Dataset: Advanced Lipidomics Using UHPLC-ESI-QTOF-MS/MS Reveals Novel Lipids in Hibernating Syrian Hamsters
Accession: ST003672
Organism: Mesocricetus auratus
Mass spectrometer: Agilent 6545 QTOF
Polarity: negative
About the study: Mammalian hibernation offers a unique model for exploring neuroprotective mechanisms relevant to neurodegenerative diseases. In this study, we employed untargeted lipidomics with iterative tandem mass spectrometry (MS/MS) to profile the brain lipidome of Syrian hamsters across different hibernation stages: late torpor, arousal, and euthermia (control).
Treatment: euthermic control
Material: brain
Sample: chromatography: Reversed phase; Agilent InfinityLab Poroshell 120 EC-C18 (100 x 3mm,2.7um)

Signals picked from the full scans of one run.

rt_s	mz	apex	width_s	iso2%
738	715.588	2.8e4	4	36
738	685.609	6.5e3	3	24
739	682.634	1.7e4	3	-
740	720.650	2.3e4	3	14
740	694.635	3.3e4	3	19
740	726.660	1.4e4	3	15
740	697.610	9.2e3	3	17
742	784.621	2.0e4	4	14
742	854.708	7.6e3	3	22
742	810.638	1.1e4	4	17
744	691.588	5.5e4	3	11
744	665.572	1.7e4	4	13
746	709.598	3.4e4	4	12
746	683.582	2.1e4	3	12
746	735.614	5.9e3	4	-
748	696.650	6.4e3	4	14
748	992.804	1.2e4	3	22
748	666.639	6.1e3	3	10
748	966.788	5.9e3	3	21
749	479.482	2.0e4	5	7
749	708.651	4.9e4	3	17
749	711.624	1.2e4	3	14
749	684.604	6.3e3	3	35
757	710.666	1.0e4	4	13
758	754.692	8.5e3	4	14
761	493.498	1.0e4	5	8
762	719.618	1.3e4	5	13
762	693.603	1.5e4	4	14
764	737.629	6.9e3	4	15
765	778.589	1.0e4	87	-
773	507.513	8.0e3	5	10
777	738.697	7.2e3	5	14
778	782.723	8.8e3	5	15
780	779.590	6.0e3	86	-
799	810.754	6.0e3	6	22
824	101.933	7.1e3	348	-
873	256.235	2.3e4	434	-
873	325.183	1.8e4	360	-
876	996.010	7.3e3	350	-
905	311.167	1.6e4	360	-
907	982.020	1.7e4	643	-
954	339.199	1.3e4	358	-
1075	347.010	9.1e3	340	-
1077	141.016	7.7e4	352	-
1077	100.933	6.4e4	351	-
1077	387.025	2.0e4	345	-
1077	469.027	1.7e4	338	-
1077	593.019	1.5e4	312	-
1077	305.022	1.3e4	350	-
1077	675.022	1.0e4	288	6
1077	799.012	1.0e4	297	7
1078	511.016	1.7e4	313	-
1078	841.001	6.8e3	175	-
1078	717.010	6.7e3	285	-
1080	122.969	6.0e4	5	-
1080	127.055	1.5e4	3	-
1080	119.924	9.9e3	6	-
1081	118.924	8.7e4	6	-
1082	152.992	1.1e4	3	-
1083	102.976	2.1e4	6	-
